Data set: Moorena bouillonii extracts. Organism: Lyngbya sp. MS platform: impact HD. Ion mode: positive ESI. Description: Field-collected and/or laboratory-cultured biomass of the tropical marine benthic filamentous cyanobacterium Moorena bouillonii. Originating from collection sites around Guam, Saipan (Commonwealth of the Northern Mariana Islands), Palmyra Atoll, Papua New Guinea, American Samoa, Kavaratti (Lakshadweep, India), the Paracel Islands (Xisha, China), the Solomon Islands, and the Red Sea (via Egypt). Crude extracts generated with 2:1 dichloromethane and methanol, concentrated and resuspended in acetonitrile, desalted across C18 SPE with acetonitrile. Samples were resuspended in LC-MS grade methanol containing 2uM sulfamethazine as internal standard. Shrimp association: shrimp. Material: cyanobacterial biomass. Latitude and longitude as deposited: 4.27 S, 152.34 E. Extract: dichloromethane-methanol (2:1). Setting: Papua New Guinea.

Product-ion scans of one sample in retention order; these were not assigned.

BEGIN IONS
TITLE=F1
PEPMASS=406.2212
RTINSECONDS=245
334.2651 15
335.2689 3
370.2433 100
371.2465 22
372.2410 25
373.2429 3
406.2210 12
END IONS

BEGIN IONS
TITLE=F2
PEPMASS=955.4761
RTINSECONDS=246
370.2438 30
371.2471 7
372.2416 9
406.2218 3
408.2192 2
416.2720 3
452.2502 100
453.2534 29
454.2480 36
455.2510 7
488.2274 38
489.2307 10
490.2249 24
491.2281 6
492.2232 3
END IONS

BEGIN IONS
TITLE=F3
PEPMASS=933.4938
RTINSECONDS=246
162.0911 13
370.2438 28
371.2471 6
372.2415 8
398.2400 12
399.2434 3
400.2379 4
406.2218 100
407.2252 23
408.2192 61
409.2225 14
410.2176 9
430.2671 10
431.2704 2
432.2662 3
434.2177 38
435.2213 9
436.2155 24
437.2188 5
438.2142 3
466.2451 57
467.2484 15
468.2424 35
469.2458 8
470.2410 5
END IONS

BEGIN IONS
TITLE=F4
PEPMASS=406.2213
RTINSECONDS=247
334.2654 13
335.2683 3
370.2434 100
371.2469 22
372.2412 25
373.2446 4
406.2213 11
END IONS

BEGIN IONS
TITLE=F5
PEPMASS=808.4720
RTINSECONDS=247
116.0439 12
171.1289 5
199.1264 9
201.1051 4
307.2270 3
314.1973 4
318.1795 12
319.1825 3
389.1465 8
467.2697 31
468.2719 10
469.2701 3
495.2651 83
496.2677 27
497.2677 8
536.3280 5
580.3198 75
581.3234 30
582.3256 10
610.3313 19
611.3329 8
612.3336 2
693.4054 17
694.4092 8
695.3882 12
696.3889 5
780.4774 2
808.4711 100
END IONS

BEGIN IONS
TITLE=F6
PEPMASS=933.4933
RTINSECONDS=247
162.0911 14
370.2438 32
371.2471 7
372.2414 9
398.2400 13
399.2431 3
400.2379 4
406.2218 100
407.2253 24
408.2192 60
409.2224 14
410.2176 9
430.2674 10
431.2711 3
432.2658 3
434.2178 38
435.2212 9
436.2153 24
437.2188 5
438.2141 4
466.2450 54
467.2485 13
468.2425 33
469.2458 8
470.2408 5
END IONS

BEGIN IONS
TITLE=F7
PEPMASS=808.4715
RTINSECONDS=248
116.0438 11
171.1286 5
199.1259 9
201.1056 4
307.2275 3
314.1973 4
318.1791 12
319.1823 2
389.1466 8
467.2693 30
468.2729 9
469.2710 3
495.2650 79
496.2682 25
497.2672 8
536.3291 4
580.3199 72
581.3229 28
582.3253 9
583.3287 2
610.3311 18
611.3339 7
693.4064 17
694.4088 8
695.3878 11
696.3898 5
780.4758 2
808.4712 100
END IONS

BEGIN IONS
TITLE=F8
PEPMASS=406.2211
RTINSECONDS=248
334.2651 14
335.2687 3
336.2798 2
370.2432 100
371.2468 21
372.2412 26
373.2451 3
406.2212 11
END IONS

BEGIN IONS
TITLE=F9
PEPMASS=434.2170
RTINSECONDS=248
362.2617 10
363.2636 2
372.2405 4
398.2394 100
399.2434 27
400.2372 29
401.2406 4
434.2180 14
END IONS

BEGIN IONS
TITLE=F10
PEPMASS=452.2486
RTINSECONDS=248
116.0436 3
148.0742 6
334.2656 19
335.2684 4
370.2434 100
371.2465 25
372.2410 32
373.2443 5
384.2247 4
452.2491 4
END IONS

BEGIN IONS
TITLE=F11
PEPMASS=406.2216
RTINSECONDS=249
70.0313 2
86.0660 3
116.0440 15
120.0757 4
121.0394 4
126.9954 3
194.0454 4
208.0593 3
304.2160 4
318.1769 4
334.2653 15
335.2644 3
336.2805 25
337.2826 7
350.2957 7
370.2431 100
371.2462 19
372.2414 25
373.2468 4
406.2211 10
END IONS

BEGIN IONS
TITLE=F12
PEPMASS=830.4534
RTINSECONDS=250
374.2981 1
438.2317 1
452.2494 1
454.2458 1
513.2648 1
687.3940 2
688.3982 1
733.4011 2
734.4034 1
830.4539 100
END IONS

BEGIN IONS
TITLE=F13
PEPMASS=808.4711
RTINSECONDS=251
116.0438 14
171.1289 6
199.1261 9
201.1056 4
307.2268 3
314.1973 4
318.1790 15
319.1821 3
389.1458 8
467.2693 37
468.2726 12
469.2712 4
495.2648 92
496.2681 30
497.2666 9
536.3295 5
580.3198 78
581.3228 31
582.3249 10
610.3307 19
611.3345 9
612.3322 2
693.4054 16
694.4087 8
695.3882 12
696.3903 5
780.4739 3
808.4703 100
END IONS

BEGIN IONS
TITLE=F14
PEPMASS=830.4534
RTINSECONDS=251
336.1806 1
374.2939 1
438.2331 1
452.2501 1
687.3938 2
688.3914 1
715.3860 1
733.4009 3
734.4043 1
830.4528 100
END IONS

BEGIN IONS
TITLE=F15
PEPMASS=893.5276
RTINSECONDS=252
341.1370 2
373.1689 2
392.2692 1
404.2054 2
406.2091 1
413.1610 1
450.2321 1
452.2506 2
466.2272 1
486.2089 6
487.2158 1
488.2104 4
489.2189 1
500.2770 2
522.1874 2
522.2550 15
523.2580 5
524.1841 2
637.3220 20
638.3234 8
639.3278 2
704.3887 1
830.4551 3
831.4615 2
832.4648 2
874.4396 1
875.4546 1
893.5287 100
END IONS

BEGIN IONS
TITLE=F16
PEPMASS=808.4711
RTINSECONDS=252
116.0438 16
171.1286 7
199.1258 10
201.1056 5
307.2272 4
314.1974 4
318.1786 17
319.1822 4
389.1459 8
467.2689 42
468.2715 13
469.2703 4
495.2646 100
496.2674 33
497.2666 9
536.3301 5
580.3194 83
581.3225 32
582.3255 11
583.3273 3
610.3306 20
611.3336 7
693.4060 17
694.4088 8
695.3879 12
696.3883 5
780.4751 3
808.4705 94
END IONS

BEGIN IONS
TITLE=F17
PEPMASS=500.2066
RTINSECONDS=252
102.0625 6
144.0781 5
162.0908 17
368.2273 34
369.2308 7
370.2253 8
396.2230 12
397.2273 3
398.2217 3
404.2053 100
405.2088 23
406.2028 55
407.2061 8
408.2010 4
432.2014 42
433.2043 10
434.1986 23
435.2011 4
440.1831 26
441.1866 7
442.1804 24
443.1839 3
444.1783 3
464.2287 3
468.1791 10
469.1824 2
470.1764 10
500.2061 5
END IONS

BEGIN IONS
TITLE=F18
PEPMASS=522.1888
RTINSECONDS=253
332.2500 3
368.2275 49
369.2308 11
370.2256 12
371.2285 2
404.2056 100
405.2088 23
406.2032 52
407.2062 8
408.2012 3
440.1832 4
442.1805 4
450.2336 15
451.2367 3
452.2305 4
486.2111 23
487.2146 5
488.2091 12
489.2125 2
END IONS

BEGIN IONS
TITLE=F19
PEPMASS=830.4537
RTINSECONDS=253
255.1083 2
327.1308 1
329.1478 6
330.1552 1
331.1416 1
370.2328 1
374.2946 3
404.2086 5
406.2050 3
438.2318 1
453.2274 1
474.2056 1
486.2090 9
487.2159 2
488.2072 6
489.2153 2
490.2141 1
522.1840 2
523.1886 2
524.1902 1
671.5010 3
687.3973 2
733.4064 2
757.5411 2
827.5090 1
828.4344 2
828.5174 2
830.4539 100
END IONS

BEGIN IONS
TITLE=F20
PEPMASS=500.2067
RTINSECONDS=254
102.0627 7
144.0784 5
162.0909 16
368.2277 36
369.2310 8
370.2259 9
390.1899 3
396.2236 13
397.2273 3
398.2214 3
404.2057 100
405.2091 23
406.2031 55
407.2063 9
408.2007 4
432.2017 42
433.2051 10
434.1992 22
435.2025 4
440.1836 24
441.1865 5
442.1809 22
443.1845 3
444.1784 3
464.2295 3
468.1791 10
470.1769 9
500.2065 4
END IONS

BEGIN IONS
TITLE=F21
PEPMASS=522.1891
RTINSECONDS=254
332.2494 3
368.2275 49
369.2308 11
370.2253 12
404.2056 100
405.2089 22
406.2031 54
407.2062 9
408.2016 4
440.1832 4
442.1805 4
450.2332 13
451.2375 3
452.2310 4
486.2109 21
487.2141 5
488.2089 12
END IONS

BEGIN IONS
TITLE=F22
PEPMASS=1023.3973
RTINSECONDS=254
368.2272 3
404.2058 21
405.2093 5
406.2031 12
407.2063 3
440.1837 3
442.1813 3
450.2339 12
451.2372 3
452.2322 3
486.2115 100
487.2150 24
488.2091 56
489.2124 13
490.2074 7
522.1890 47
523.1924 11
524.1864 41
525.1895 9
526.1841 10
END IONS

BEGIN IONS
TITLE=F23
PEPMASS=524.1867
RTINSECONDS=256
332.2491 3
368.2277 50
369.2311 12
370.2256 16
371.2282 3
404.2057 100
405.2091 23
406.2032 62
407.2064 14
408.2013 9
440.1839 4
442.1810 4
450.2335 14
451.2371 3
452.2318 4
486.2112 21
487.2147 5
488.2090 13
489.2118 3
490.2076 2
END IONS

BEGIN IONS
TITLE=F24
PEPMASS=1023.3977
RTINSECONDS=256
368.2279 4
404.2058 22
405.2091 5
406.2035 13
407.2063 3
440.1838 3
442.1810 3
450.2340 12
451.2376 3
452.2321 4
486.2116 100
487.2148 24
488.2091 57
489.2122 13
490.2079 7
522.1890 44
523.1922 11
524.1863 39
525.1893 8
526.1842 9
END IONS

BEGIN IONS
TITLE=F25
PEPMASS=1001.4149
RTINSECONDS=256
144.0782 3
162.0910 16
404.2055 22
405.2091 5
406.2032 12
407.2064 3
432.2020 9
434.1996 5
440.1833 100
441.1867 23
442.1806 87
443.1835 18
444.1783 21
445.1815 4
464.2290 8
466.2273 5
468.1793 39
469.1816 9
470.1764 34
471.1798 7
472.1744 8
500.2060 57
501.2095 14
502.2037 50
503.2069 11
504.2006 12
505.2029 2
END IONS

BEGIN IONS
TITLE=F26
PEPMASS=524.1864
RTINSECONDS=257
332.2494 3
368.2278 50
369.2311 12
370.2256 15
371.2283 3
404.2060 100
405.2093 24
406.2033 63
407.2065 14
408.2014 9
440.1838 4
442.1810 4
450.2337 14
451.2369 4
452.2316 4
486.2116 21
487.2145 5
488.2090 14
489.2119 3
490.2067 2
END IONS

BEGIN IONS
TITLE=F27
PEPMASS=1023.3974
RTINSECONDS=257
368.2281 3
404.2061 22
405.2093 5
406.2034 12
407.2065 3
440.1839 3
442.1815 3
450.2340 12
451.2376 3
452.2318 4
486.2118 100
487.2151 24
488.2094 57
489.2124 12
490.2073 7
522.1891 45
523.1926 11
524.1866 39
525.1896 9
526.1839 10
END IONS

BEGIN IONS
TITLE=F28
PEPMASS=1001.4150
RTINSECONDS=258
144.0785 2
162.0911 16
404.2063 21
405.2095 5
406.2030 12
407.2063 3
432.2017 9
434.2003 5
440.1838 100
441.1871 23
442.1811 88
443.1846 18
444.1790 22
445.1824 4
464.2285 8
465.2337 2
466.2275 4
468.1797 38
469.1827 9
470.1771 33
471.1801 7
472.1751 7
500.2071 60
501.2100 15
502.2043 52
503.2072 12
504.2021 13
505.2034 3
END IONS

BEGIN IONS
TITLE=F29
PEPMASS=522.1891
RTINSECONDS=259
332.2495 3
368.2278 49
369.2314 11
370.2256 11
404.2059 100
405.2091 23
406.2033 54
407.2066 8
408.2013 4
440.1837 4
442.1811 4
450.2339 13
451.2373 3
452.2316 3
486.2115 22
487.2148 5
488.2089 12
END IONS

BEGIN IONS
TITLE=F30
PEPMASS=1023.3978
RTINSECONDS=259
368.2285 3
404.2062 22
405.2097 5
406.2036 13
407.2072 3
440.1838 3
442.1810 3
450.2343 12
451.2375 3
452.2322 4
486.2119 100
487.2153 24
488.2094 57
489.2127 13
490.2077 7
522.1892 43
523.1923 10
524.1866 38
525.1901 8
526.1841 9
END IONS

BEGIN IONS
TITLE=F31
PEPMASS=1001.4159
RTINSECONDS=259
144.0783 2
162.0910 16
404.2058 24
405.2093 6
406.2034 14
407.2066 3
432.2019 10
434.1991 5
440.1841 100
441.1874 23
442.1813 86
443.1844 19
444.1785 21
445.1819 3
464.2287 9
465.2326 2
466.2273 5
468.1801 40
469.1832 9
470.1772 34
471.1809 7
472.1741 8
500.2068 58
501.2099 14
502.2042 51
503.2076 11
504.2017 13
505.2039 2
END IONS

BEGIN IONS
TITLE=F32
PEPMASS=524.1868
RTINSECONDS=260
332.2493 3
368.2278 55
369.2312 13
370.2256 17
371.2287 3
404.2060 100
405.2094 24
406.2035 63
407.2066 14
408.2014 9
440.1834 4
442.1806 3
450.2341 12
451.2370 3
452.2316 4
486.2113 17
487.2148 4
488.2090 11
489.2122 3
END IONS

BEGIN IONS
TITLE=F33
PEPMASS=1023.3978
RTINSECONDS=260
368.2280 4
404.2061 26
405.2098 6
406.2034 15
407.2071 3
440.1833 4
442.1816 3
450.2341 13
451.2364 4
452.2322 4
486.2116 100
487.2152 25
488.2091 58
489.2124 13
490.2077 8
522.1888 38
523.1923 9
524.1866 33
525.1893 7
526.1840 8
END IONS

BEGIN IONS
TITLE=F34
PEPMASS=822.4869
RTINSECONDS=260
100.0832 11
121.0388 5
128.0815 22
156.0798 81
157.0829 7
182.0980 13
213.1429 31
243.1559 16
264.1100 5
270.0999 5
318.1786 7
355.1571 19
389.1465 14
434.3328 6
467.2685 11
495.2655 32
496.2685 10
580.3202 34
581.3226 13
582.3255 4
610.3306 6
695.3846 7
707.4228 18
708.4244 7
737.4330 11
738.4361 5
778.4963 8
822.4866 100
END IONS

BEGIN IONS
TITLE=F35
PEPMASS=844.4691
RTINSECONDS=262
116.0434 1
182.0973 1
397.2992 1
444.1880 1
445.1934 1
467.2672 1
488.2250 1
490.2180 1
495.2649 2
496.2690 1
527.2801 2
535.2566 1
548.2888 2
549.2930 1
580.3240 1
581.3211 1
601.2841 1
602.2990 1
620.3162 1
673.3754 1
707.4212 1
729.4036 13
730.4086 6
731.4113 2
769.4400 1
841.5026 2
842.4927 1
844.4690 100
END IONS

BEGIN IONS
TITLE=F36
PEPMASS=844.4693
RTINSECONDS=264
182.0987 1
467.2701 1
495.2637 2
496.2675 1
535.2569 1
548.2922 3
549.2933 1
580.3211 2
581.3207 1
602.3030 1
620.3135 1
621.3211 1
673.3789 1
707.4210 1
729.4036 13
730.4070 6
731.4072 2
732.4077 1
841.5214 1
844.4690 100
END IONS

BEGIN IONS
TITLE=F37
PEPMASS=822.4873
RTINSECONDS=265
100.0830 14
121.0385 6
128.0820 27
156.0799 98
157.0832 9
182.0980 15
213.1426 35
243.1557 20
264.1107 7
270.1000 8
318.1786 10
355.1570 22
389.1469 17
434.3325 7
467.2694 16
495.2644 42
496.2669 12
536.3288 6
580.3195 42
581.3232 15
610.3309 6
695.3845 10
707.4221 20
708.4254 9
737.4342 12
738.4362 6
778.4976 9
822.4857 100
END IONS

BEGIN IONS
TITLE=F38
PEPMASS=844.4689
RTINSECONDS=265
116.0427 1
156.0799 1
182.0968 1
397.2998 1
398.3037 1
418.2881 1
444.1914 1
454.2670 1
466.2661 2
467.2701 2
468.2614 1
495.2659 1
527.2779 1
535.2548 1
548.2901 5
549.2943 1
580.3210 1
602.2977 1
603.2961 1
620.3110 1
729.4048 14
730.4078 7
731.4033 2
732.4053 1
741.4006 1
769.4367 1
841.4948 1
844.4694 100
END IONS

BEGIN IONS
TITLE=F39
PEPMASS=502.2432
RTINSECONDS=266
334.2645 3
348.2814 19
349.2855 5
370.2428 19
371.2481 4
372.2405 6
384.2594 100
385.2631 22
386.2574 30
387.2603 4
404.2052 6
406.2047 3
420.2347 2
430.2868 6
432.2024 3
466.2654 20
467.2683 5
468.2631 6
END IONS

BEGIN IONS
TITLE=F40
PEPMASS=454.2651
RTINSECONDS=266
336.2806 67
337.2841 16
372.2588 100
373.2621 26
374.2564 33
375.2595 5
418.2859 8
454.2639 5
END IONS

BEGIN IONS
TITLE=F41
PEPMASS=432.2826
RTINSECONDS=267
102.0627 8
130.0608 2
144.0783 6
162.0907 15
336.2804 60
337.2838 13
358.2437 3
364.2768 23
365.2796 5
372.2587 100
373.2622 24
374.2566 32
375.2601 5
400.2552 40
401.2578 10
402.2527 13
432.2831 4
END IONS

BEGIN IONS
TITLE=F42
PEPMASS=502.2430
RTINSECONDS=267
334.2640 3
348.2815 9
370.2436 24
371.2482 5
372.2425 7
384.2598 100
385.2625 25
386.2567 29
387.2598 5
404.2045 7
406.2052 4
432.2013 3
466.2655 21
467.2691 8
468.2638 7
END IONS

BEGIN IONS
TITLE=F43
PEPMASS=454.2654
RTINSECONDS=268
336.2807 63
337.2841 14
372.2590 100
373.2624 25
374.2567 33
375.2598 5
418.2871 6
454.2650 4
END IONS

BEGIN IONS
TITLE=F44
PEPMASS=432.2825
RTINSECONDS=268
102.0628 7
130.0611 2
144.0784 5
162.0911 14
336.2809 68
337.2842 15
358.2428 3
364.2769 24
365.2800 6
372.2590 100
373.2624 24
374.2571 33
375.2597 5
400.2549 38
401.2585 10
402.2530 13
432.2824 5
END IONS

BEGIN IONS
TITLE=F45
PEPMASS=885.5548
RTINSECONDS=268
336.2807 19
337.2843 4
372.2591 44
373.2625 10
374.2568 13
375.2604 3
418.2872 70
419.2906 18
420.2943 2
454.2650 100
455.2684 25
456.2630 29
457.2658 6
END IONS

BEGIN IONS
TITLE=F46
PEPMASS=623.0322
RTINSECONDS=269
289.9311 5
329.9474 4
331.9427 9
351.9516 7
353.9475 4
393.9643 18
413.9703 12
415.9671 10
451.2079 4
455.9836 15
457.9795 5
466.2307 5
475.9896 16
477.9854 29
478.9828 4
493.2551 4
503.2402 4
521.2519 6
538.2546 20
539.2579 6
540.0041 80
541.0058 9
558.0157 26
565.2443 15
566.2505 7
581.2733 5
607.2567 4
623.0312 100
END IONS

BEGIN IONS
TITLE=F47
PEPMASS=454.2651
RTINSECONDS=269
336.2807 68
337.2840 15
372.2589 100
373.2623 26
374.2566 33
375.2600 5
418.2868 7
454.2643 4
END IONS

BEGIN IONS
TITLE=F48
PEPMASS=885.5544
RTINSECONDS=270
336.2809 18
337.2843 4
372.2592 47
373.2625 11
374.2569 14
375.2598 3
418.2872 68
419.2906 17
420.2937 2
454.2651 100
455.2685 25
456.2630 29
457.2659 5
END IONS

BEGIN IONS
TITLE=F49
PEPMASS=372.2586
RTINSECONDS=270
98.0313 3
102.0629 2
144.0778 3
336.2807 81
337.2843 16
338.2874 2
372.2587 100
END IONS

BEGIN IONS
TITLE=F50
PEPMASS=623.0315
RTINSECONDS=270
125.9658 4
289.9311 6
290.9164 4
329.9477 4
331.9449 10
351.9526 7
393.9635 16
395.9606 4
413.9717 11
415.9664 12
455.9828 17
457.9786 5
475.9908 19
477.9853 33
521.2509 4
538.2553 15
540.0041 84
541.0069 9
558.0156 25
565.2427 11
566.2490 5
623.0313 100
END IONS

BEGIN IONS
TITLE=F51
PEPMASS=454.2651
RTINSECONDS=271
336.2806 100
337.2838 22
338.2867 2
372.2589 99
373.2623 25
374.2567 33
375.2598 5
418.2870 11
419.2903 3
454.2642 4
END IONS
